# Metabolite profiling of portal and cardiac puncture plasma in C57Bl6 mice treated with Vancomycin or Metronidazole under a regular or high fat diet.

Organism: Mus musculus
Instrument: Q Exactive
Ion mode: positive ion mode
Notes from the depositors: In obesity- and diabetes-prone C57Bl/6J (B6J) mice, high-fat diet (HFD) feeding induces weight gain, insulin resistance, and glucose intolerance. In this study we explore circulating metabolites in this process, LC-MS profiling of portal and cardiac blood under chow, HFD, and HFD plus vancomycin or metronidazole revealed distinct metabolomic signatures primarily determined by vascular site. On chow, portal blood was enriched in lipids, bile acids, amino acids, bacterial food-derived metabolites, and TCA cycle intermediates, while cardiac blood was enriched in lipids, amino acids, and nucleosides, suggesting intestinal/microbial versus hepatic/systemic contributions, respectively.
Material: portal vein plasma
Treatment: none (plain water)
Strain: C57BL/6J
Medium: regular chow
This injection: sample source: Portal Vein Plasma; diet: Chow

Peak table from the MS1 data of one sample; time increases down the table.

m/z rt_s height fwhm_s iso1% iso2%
694.415 571 2.9e5 10 33 -
266.158 571 2.6e5 3 17 -
84.080 571 1.3e6 2 6 -
169.094 572 3.2e6 2 7 -
129.102 572 1.2e6 3 - -
84.959 572 4.1e5 8 - -
191.076 572 3.3e5 5 - -
738.442 572 3.2e5 8 - -
116.070 572 1.3e6 3 - -
498.307 572 5.0e5 8 79 -
231.064 572 3.1e5 5 - -
118.086 573 2.5e6 2 - -
102.127 573 2.4e6 4 - -
171.148 573 7.5e5 16 - -
132.076 573 5.5e5 6 - -
204.133 573 3.1e5 4 - -
185.068 573 2.3e5 4 - -
738.943 573 2.3e5 10 54 -
205.154 573 4.6e5 3 11 -
131.089 574 9.4e5 2 - -
143.081 574 2.6e6 3 5 -
167.012 574 2.0e6 2 - -
175.118 574 8.9e5 2 - -
173.200 574 3.0e5 414 - -
188.127 575 8.4e5 8 - -
148.116 575 9.8e5 1 - -
203.138 576 4.2e5 5 10 -
125.986 578 1.9e6 1 - -
167.012 578 1.9e6 1 - -
122.071 579 2.3e5 1 - -
512.982 579 4.5e5 9 - -
118.086 580 1.1e6 5 - -
191.138 580 7.1e5 4 8 -
167.012 580 1.9e6 3 - -
109.075 580 4.1e5 5 6 -
513.317 581 4.0e5 8 51 -
144.101 581 1.3e6 4 10 -
122.071 582 8.6e5 5 6 -
102.127 583 2.2e6 1 - -
260.170 583 3.2e5 4 - -
138.102 583 2.8e5 4 7 -
84.959 584 3.2e5 46 - -
81.017 585 3.2e5 4 - -
75.099 585 4.8e5 1 - -
214.084 585 2.9e5 2 - -
126.102 585 6.8e5 2 - -
118.086 586 8.9e5 26 - -
161.128 587 1.6e6 1 - -
125.986 588 1.7e6 2 - -
527.658 588 4.4e5 8 14 -
435.110 589 1.6e6 4 18 9
451.084 589 2.4e5 3 19 17
527.992 589 2.9e5 10 - -
207.068 590 1.5e6 4 20 -
148.042 590 3.0e5 4 4 -
167.012 591 1.5e6 6 - -
125.986 592 1.4e6 4 - -
170.091 593 3.6e5 1 - -
171.148 593 7.9e5 27 - -
125.986 594 1.5e6 5 - -
542.333 595 2.8e5 10 - -
227.112 596 3.1e5 4 13 -
542.668 596 2.5e5 7 - -
167.012 597 1.3e6 3 - -
241.153 597 7.3e5 13 - -
404.172 598 6.5e5 4 20 5
81.017 598 3.0e5 9 - -
139.122 598 2.9e5 126 10 -
192.073 599 2.4e5 7 11 -
124.086 599 2.5e5 3 8 -
143.153 601 3.6e5 15 - -
102.127 601 2.2e6 3 - -
75.099 605 4.9e5 3 - -
167.012 605 1.2e6 2 - -
125.986 606 1.2e6 3 - -
167.012 606 1.2e6 3 - -
103.122 607 8.7e5 3 - -
171.185 607 6.2e5 17 - -
75.100 607 4.8e5 2 - -
75.099 608 5.0e5 8 - -
102.127 608 2.3e6 10 - -
125.985 608 1.2e6 2 - -
167.012 609 1.1e6 1 - -
167.012 611 1.2e6 3 - -
357.210 611 2.5e5 6 22 -
125.985 611 1.2e6 3 - -
161.127 613 4.0e5 5 8 -
231.169 613 3.8e5 5 12 -
143.996 613 3.6e5 27 - -
214.084 614 3.2e5 2 - -
170.091 614 3.1e5 3 - -
167.012 615 1.2e6 3 - -
125.985 615 1.2e6 4 - -
102.127 619 2.2e6 10 - -
167.012 619 1.1e6 3 - -
143.153 619 3.5e5 6 - -
125.986 620 1.2e6 5 - -
147.112 620 6.4e5 6 - -
75.099 621 5.1e5 3 - -
171.148 621 6.9e5 12 - -
171.185 621 6.1e5 72 - -
125.985 622 1.1e6 2 - -
113.107 623 3.2e5 3 - -
125.986 624 1.1e6 1 - -
167.012 624 1.0e6 5 - -
198.123 626 1.7e6 4 10 -
125.986 626 1.1e6 3 - -
171.148 627 6.3e5 3 - -
147.112 627 1.1e6 14 - -
102.127 629 2.2e6 5 - -
167.012 629 1.0e6 3 - -
118.086 629 4.3e5 11 - -
125.986 629 1.0e6 3 - -
75.099 629 5.1e5 3 3 -
164.073 630 4.6e5 3 6 -
81.017 631 2.7e5 14 - -
75.100 631 4.4e5 1 - -
102.127 632 2.2e6 2 - -
167.012 632 9.2e5 2 - -
84.959 634 2.3e5 40 - -
104.106 634 4.0e5 2 - -
125.985 634 1.0e6 3 - -
167.012 635 9.0e5 1 - -
296.064 636 7.5e5 4 8 8
171.148 636 6.9e5 63 - -
537.192 636 2.2e6 2 16 5
104.106 636 5.4e5 2 - -
214.084 636 3.4e5 2 - -
167.012 636 9.1e5 2 - -
102.127 637 2.2e6 3 - -
125.985 637 1.1e6 1 - -
241.128 637 1.8e6 4 11 -
121.068 637 2.9e5 4 - -
167.012 639 9.7e5 6 - -
176.127 639 3.8e5 5 8 -
81.017 639 2.7e5 52 - -
102.127 640 2.1e6 3 - -
260.195 640 2.8e5 4 15 -
102.127 642 2.0e6 4 - -
125.985 643 9.3e5 1 - -
167.012 644 8.7e5 2 - -
143.996 644 2.8e5 23 - -
125.985 645 9.1e5 2 - -
167.012 645 9.4e5 2 - -
75.099 646 4.5e5 2 - -
102.127 647 2.1e6 2 - -
75.099 647 4.0e5 2 - -
125.985 647 9.7e5 2 - -
167.012 649 8.8e5 3 - -
102.127 649 2.2e6 2 - -
167.012 651 9.3e5 3 - -
125.985 651 9.5e5 4 - -
125.985 653 8.9e5 2 - -
167.012 654 9.0e5 5 - -
75.099 654 5.4e5 4 - -
123.593 654 2.7e5 1 - -
247.183 655 2.2e5 5 8 -
246.179 656 1.9e6 5 - -
125.985 656 9.2e5 3 - -
125.985 658 9.0e5 2 - -
205.153 658 4.3e5 5 9 -
102.127 661 2.2e6 7 - -
125.985 661 9.1e5 2 - -
146.164 661 6.7e5 26 - -
135.101 662 2.5e5 71 - -
125.985 662 8.6e5 1 - -
75.099 663 4.7e5 4 - -
125.985 663 9.2e5 2 - -
75.099 664 4.6e5 6 - -
242.640 666 1.2e6 6 26 -
125.985 666 8.9e5 1 - -
167.012 666 8.1e5 1 - -
125.986 671 8.7e5 1 - -
167.012 672 8.0e5 9 - -
75.099 673 4.2e5 2 - -
125.985 674 9.1e5 5 - -
129.101 676 7.9e5 6 7 -
125.986 678 9.5e5 3 - -
75.099 680 4.3e5 2 - -
130.086 680 3.4e5 6 - -
143.153 680 3.7e5 34 - -
214.646 681 2.8e5 5 - -
125.985 681 8.9e5 1 - -
75.099 681 4.2e5 1 - -
102.127 682 2.1e6 13 - -
125.986 682 8.7e5 2 - -
171.185 686 4.9e5 1 - -
125.986 687 7.8e5 2 - -
143.153 688 3.3e5 30 - -
75.099 688 4.7e5 2 - -
125.986 689 8.1e5 2 - -
102.127 689 2.0e6 7 - -
179.629 690 3.2e5 6 - -
357.247 692 6.8e5 5 19 -
179.127 692 1.8e6 5 2 -
125.986 692 8.5e5 3 - -
102.127 692 2.1e6 6 - -
81.017 693 2.6e5 27 - -
167.012 693 7.4e5 8 - -
171.185 693 5.4e5 141 - -
